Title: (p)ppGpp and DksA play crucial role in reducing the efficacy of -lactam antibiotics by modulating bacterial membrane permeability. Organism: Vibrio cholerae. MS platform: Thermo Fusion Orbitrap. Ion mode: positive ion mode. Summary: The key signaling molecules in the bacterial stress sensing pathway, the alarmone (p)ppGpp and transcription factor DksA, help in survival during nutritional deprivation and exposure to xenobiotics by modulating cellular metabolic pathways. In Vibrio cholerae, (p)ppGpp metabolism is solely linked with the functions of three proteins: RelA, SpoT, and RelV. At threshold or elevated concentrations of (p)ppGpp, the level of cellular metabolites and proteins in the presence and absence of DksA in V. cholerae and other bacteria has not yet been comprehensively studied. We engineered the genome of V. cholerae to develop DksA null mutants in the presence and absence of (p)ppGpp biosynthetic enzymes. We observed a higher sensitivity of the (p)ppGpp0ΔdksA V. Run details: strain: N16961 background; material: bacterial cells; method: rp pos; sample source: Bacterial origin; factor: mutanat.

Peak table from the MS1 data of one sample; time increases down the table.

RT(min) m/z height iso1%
12.13 194.118 2.4e4 -
12.13 140.032 1.1e4 -
12.13 257.136 9.5e3 -
12.13 263.934 7.7e3 -
12.13 133.976 6.3e3 -
12.13 123.941 5.3e3 -
12.13 239.089 5.1e3 -
12.13 457.272 4.9e3 -
12.13 179.105 4.3e3 -
12.13 250.201 4.2e3 -
12.16 107.967 1.9e4 -
12.16 151.045 1.5e4 -
12.16 162.959 1.3e4 -
12.16 299.198 1.3e4 -
12.16 256.160 1.1e4 -
12.16 118.094 6.2e3 -
12.16 449.360 4.7e3 -
12.16 191.935 4.3e3 -
12.19 129.030 2.1e4 -
12.19 80.948 1.2e4 -
12.19 241.205 7.7e3 -
12.19 227.896 6.1e3 -
12.19 244.886 5.9e3 -
12.19 175.977 4.5e3 -
12.19 235.190 4.3e3 -
12.19 271.131 4.0e3 -
12.22 141.959 9.9e3 -
12.22 255.136 8.0e3 -
12.22 173.079 6.4e3 -
12.22 256.079 6.2e3 -
12.22 352.282 5.4e3 -
12.22 237.146 5.2e3 -
12.22 327.132 4.6e3 -
12.22 181.050 4.0e3 -
12.25 313.214 2.1e4 -
12.25 141.091 6.9e3 -
12.25 151.975 4.7e3 -
12.25 360.214 4.1e3 -
12.25 250.903 4.0e3 -
12.28 123.003 1.6e4 -
